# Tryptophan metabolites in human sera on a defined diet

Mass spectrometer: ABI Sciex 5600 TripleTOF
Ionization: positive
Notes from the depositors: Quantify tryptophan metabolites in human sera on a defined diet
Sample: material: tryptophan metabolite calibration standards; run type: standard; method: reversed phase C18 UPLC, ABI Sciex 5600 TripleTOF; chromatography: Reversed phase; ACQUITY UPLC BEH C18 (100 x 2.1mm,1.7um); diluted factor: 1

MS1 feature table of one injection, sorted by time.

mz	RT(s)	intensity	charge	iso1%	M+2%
209.141	805	1.3e2	-	-	-
429.296	807	2.1e2	-	-	-
125.106	807	2.0e2	-	-	-
201.096	807	1.2e2	-	-	-
225.173	807	1.2e2	-	-	-
351.347	807	1.1e2	-	-	-
88.119	807	1.0e2	-	-	-
102.963	807	8.8e1	-	-	-
140.107	807	7.5e1	-	-	-
113.069	807	6.6e1	-	-	-
217.183	807	6.4e1	-	-	-
110.070	807	5.8e1	-	-	-
283.297	812	1.1e2	-	-	-
394.349	812	8.3e1	-	-	-
218.133	814	2.2e2	-	-	-
270.311	814	1.9e2	-	-	-
280.296	814	1.2e2	-	-	-
263.268	814	1.1e2	-	-	-
212.139	814	1.1e2	-	-	-
251.156	817	2.2e2	-	-	-
259.197	817	2.0e2	-	-	-
367.347	817	1.6e2	-	-	-
293.245	817	1.3e2	-	-	-
291.191	817	1.3e2	-	-	-
193.104	817	1.3e2	-	-	-
291.225	817	1.2e2	-	-	-
337.278	817	1.1e2	-	-	-
267.151	817	1.0e2	-	-	-
411.392	817	1.0e2	-	-	-
240.224	817	9.9e1	-	-	-
350.296	817	9.2e1	-	-	-
249.174	817	9.2e1	-	-	-
121.040	817	8.8e1	-	-	-
341.198	817	8.5e1	-	-	-
175.168	817	7.0e1	-	-	-
223.136	819	1.6e2	-	-	-
273.197	819	1.4e2	-	-	-
234.116	819	1.3e2	-	-	-
295.261	819	1.2e2	-	-	-
167.126	819	1.0e2	-	-	-
99.957	819	1.0e2	-	-	-
137.127	819	7.1e1	-	-	-
132.077	819	6.3e1	-	-	-
315.215	821	2.3e2	-	-	-
151.127	821	1.2e2	-	-	-
268.137	821	1.0e2	-	-	-
277.173	821	9.6e1	-	-	-
153.107	821	9.5e1	-	-	-
129.081	821	8.7e1	-	-	-
307.191	821	8.7e1	-	-	-
116.154	821	8.0e1	-	-	-
267.223	821	7.9e1	-	-	-
178.142	821	7.4e1	-	-	-
223.119	821	7.1e1	-	-	-
144.080	821	6.9e1	-	-	-
143.121	821	6.5e1	-	-	-
163.166	821	5.8e1	-	-	-
385.360	823	1.7e2	-	-	-
300.182	823	1.5e2	-	-	-
303.183	823	1.5e2	-	-	-
265.133	823	1.4e2	-	-	-
385.230	823	1.3e2	-	-	-
197.176	823	1.3e2	-	-	-
365.279	823	1.1e2	-	-	-
280.195	823	1.0e2	-	-	-
137.073	823	1.0e2	-	-	-
215.114	823	7.6e1	-	-	-
302.181	823	7.5e1	-	-	-
225.118	823	5.9e1	-	-	-
243.163	828	2.4e2	-	-	-
273.202	828	2.2e2	-	-	-
193.180	828	1.7e2	-	-	-
183.123	828	1.6e2	-	-	-
229.169	828	1.4e2	-	-	-
301.108	828	1.2e2	-	-	-
257.166	828	1.2e2	-	-	-
109.076	828	1.0e2	-	-	-
181.177	828	7.8e1	-	-	-
195.195	830	1.2e2	-	-	-
325.202	830	1.2e2	-	-	-
353.273	830	9.0e1	-	-	-
199.118	833	2.4e2	-	-	-
261.179	833	1.9e2	-	-	-
459.243	833	1.8e2	-	-	-
187.081	833	1.8e2	-	-	-
167.052	833	1.6e2	-	-	-
343.172	833	1.6e2	-	-	-
255.263	833	1.5e2	-	-	-
242.313	833	1.5e2	-	-	-
194.141	833	1.4e2	-	-	-
213.208	833	1.3e2	-	-	-
443.393	833	1.3e2	-	-	-
157.101	833	1.3e2	-	-	-
144.010	833	1.3e2	-	-	-
239.194	833	1.3e2	-	-	-
225.211	833	1.2e2	-	-	-
221.209	833	1.2e2	-	-	-
351.346	833	1.2e2	-	-	-
156.136	833	1.1e2	-	-	-
429.373	833	1.1e2	-	-	-
203.076	833	1.1e2	-	-	-
185.006	833	1.0e2	-	-	-
54.036	833	9.9e1	-	-	-
174.100	833	9.7e1	-	-	-
111.090	833	9.6e1	-	-	-
155.123	833	9.1e1	-	-	-
209.176	835	2.1e2	-	-	-
251.209	835	1.9e2	-	-	-
300.179	835	1.6e2	-	-	-
237.138	835	1.5e2	-	-	-
178.179	835	1.5e2	-	-	-
150.042	835	1.4e2	-	-	-
425.269	835	1.4e2	-	-	-
209.103	835	1.3e2	-	-	-
372.150	835	1.1e2	-	-	-
184.906	835	7.9e1	-	-	-
253.134	835	7.3e1	-	-	-
229.242	835	4.9e1	-	-	-
133.943	835	4.9e1	-	-	-
338.383	837	2.2e2	-	-	-
371.210	837	2.0e2	-	-	-
188.074	837	2.0e2	-	-	-
295.189	837	1.6e2	-	-	-
307.262	837	1.3e2	-	-	-
293.209	837	1.2e2	-	-	-
141.008	837	8.2e1	-	-	-
384.372	840	1.8e2	-	-	-
473.400	840	1.7e2	-	-	-
329.197	840	1.6e2	-	-	-
266.208	840	1.2e2	-	-	-
198.102	840	1.2e2	-	-	-
277.249	840	1.2e2	-	-	-
207.125	840	1.2e2	-	-	-
271.294	840	1.2e2	-	-	-
125.071	840	1.1e2	-	-	-
255.730	840	7.8e1	-	-	-
127.125	840	7.0e1	-	-	-
341.139	844	1.2e2	-	-	-
59.053	844	5.8e1	-	-	-
301.177	846	2.3e2	-	-	-
489.423	846	2.3e2	-	-	-
373.319	846	2.1e2	-	-	-
367.342	846	2.0e2	-	-	-
377.313	846	1.9e2	-	-	-
241.133	846	1.9e2	-	-	-
221.176	846	1.8e2	-	-	-
55.012	846	1.7e2	-	-	-
113.143	846	1.7e2	-	-	-
443.384	846	1.7e2	-	-	-
209.102	846	1.6e2	-	-	-
299.192	846	1.5e2	-	-	-
355.114	846	1.5e2	-	-	-
395.382	846	1.5e2	-	-	-
119.096	846	1.5e2	-	-	-
299.256	846	1.5e2	-	-	-
213.169	846	1.5e2	-	-	-
337.269	846	1.3e2	-	-	-
285.168	846	1.2e2	-	-	-
151.127	846	1.2e2	-	-	-
191.126	846	1.2e2	-	-	-
224.093	846	1.1e2	-	-	-
239.264	846	1.1e2	-	-	-
155.096	846	1.0e2	-	-	-
185.173	846	9.5e1	-	-	-
183.121	846	9.5e1	-	-	-
113.044	846	6.5e1	-	-	-
121.039	846	6.1e1	-	-	-
283.210	849	1.8e2	-	-	-
183.095	849	1.0e2	-	-	-
138.142	849	8.4e1	-	-	-
165.107	849	8.1e1	-	-	-
123.128	849	6.7e1	-	-	-
128.974	849	6.5e1	-	-	-
149.073	849	5.5e1	-	-	-
335.260	851	1.4e2	-	-	-
255.259	851	1.3e2	-	-	-
123.064	853	8.7e1	-	-	-
84.952	853	6.5e1	-	-	-
105.042	853	6.0e1	-	-	-
110.070	853	4.2e1	-	-	-
171.098	856	1.3e2	-	-	-
177.111	856	1.2e2	-	-	-
297.288	856	9.8e1	-	-	-
355.328	856	4.9e1	-	-	-
291.192	856	4.6e1	-	-	-
309.238	858	1.0e2	-	-	-
429.369	858	5.5e1	-	-	-
227.226	860	1.1e2	-	-	-
281.282	860	9.0e1	-	-	-
52.008	860	4.7e1	-	-	-
57.056	863	5.3e1	-	-	-
269.280	865	1.8e2	-	-	-
373.318	865	1.3e2	-	-	-
100.084	865	4.9e1	-	-	-
185.113	865	4.9e1	-	-	-
153.106	867	7.5e1	-	-	-
343.175	867	4.5e1	-	-	-
284.329	869	1.8e2	-	-	-
413.259	869	1.7e2	-	-	-
261.178	869	1.5e2	-	-	-
